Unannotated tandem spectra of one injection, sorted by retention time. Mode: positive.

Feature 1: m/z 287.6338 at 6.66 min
97.009 29
102.035 37
103.053 29
110.059 41
128.048 43
144.044 37
158.060 30
159.056 55
160.042 39
176.018 41
211.144 54
239.117 100
256.145 36
285.120 28

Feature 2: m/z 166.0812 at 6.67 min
95.061 15
100.009 24
103.052 100
108.014 16
118.004 17
120.079 55
120.980 25
123.087 22
124.999 17
131.058 15
133.960 16
134.923 18
134.976 15
155.953 17

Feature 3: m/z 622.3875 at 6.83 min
116.070 11
120.079 25
147.113 12
213.123 67
229.153 12
233.165 29
257.162 12
261.160 14
275.170 12
326.207 18
388.256 38
492.318 21
492.819 11
622.393 100

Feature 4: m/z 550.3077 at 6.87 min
128.070 17
140.143 22
144.101 5
146.080 5
170.081 38
188.092 20
200.164 100
201.167 14
363.229 5

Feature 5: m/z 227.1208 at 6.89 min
114.053 8
116.048 40
118.065 14
125.070 32
126.075 9
128.939 10
135.949 9
144.043 100
165.013 13
181.099 10
193.041 9
202.072 10
213.049 11
227.121 10

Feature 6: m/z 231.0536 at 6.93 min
116.049 30
144.044 100
145.047 11

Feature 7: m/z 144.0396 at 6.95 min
100.913 5
103.900 5
115.053 15
116.049 100
116.891 4
116.907 13
116.973 6
117.053 27
117.069 6
118.064 14
119.023 8
120.854 5
133.910 10
134.925 9

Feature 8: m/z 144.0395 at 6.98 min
98.096 12
103.053 14
104.049 8
113.085 12
115.063 8
116.005 12
116.049 100
116.074 9
117.053 48
117.066 12
118.066 8
121.065 8
134.059 8
140.070 9

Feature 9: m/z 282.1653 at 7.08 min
120.080 48
127.053 13
129.102 20
190.075 9
191.087 31
192.094 100
202.079 26
203.085 22
204.092 16
205.101 20
220.088 98
221.092 15
228.081 11
235.110 16

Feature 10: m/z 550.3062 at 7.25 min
128.070 20
140.143 30
144.102 6
146.082 4
170.081 34
188.092 24
200.164 100
201.167 10
363.228 5

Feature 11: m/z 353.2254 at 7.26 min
101.919 11
120.078 9
129.103 16
136.971 14
144.042 11
154.086 10
179.087 11
192.144 8
198.970 13
217.132 9
224.143 11
233.079 10
241.096 10
353.231 100

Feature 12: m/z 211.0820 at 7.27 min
98.058 8
114.090 8
115.054 28
139.053 6
140.049 16
141.056 5
142.065 7
167.061 26
168.067 26
169.076 100
170.079 14
192.069 10
193.076 69
194.079 9

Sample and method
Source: Photorhabdus or Xenorhabdus
Mass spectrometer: impact
Preparation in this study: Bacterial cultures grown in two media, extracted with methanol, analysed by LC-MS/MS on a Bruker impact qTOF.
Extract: methanol
Material: bacterial culture extract
Method: Bruker impact qTOF LC-MS/MS
Data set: PhotoXeno Thai screen
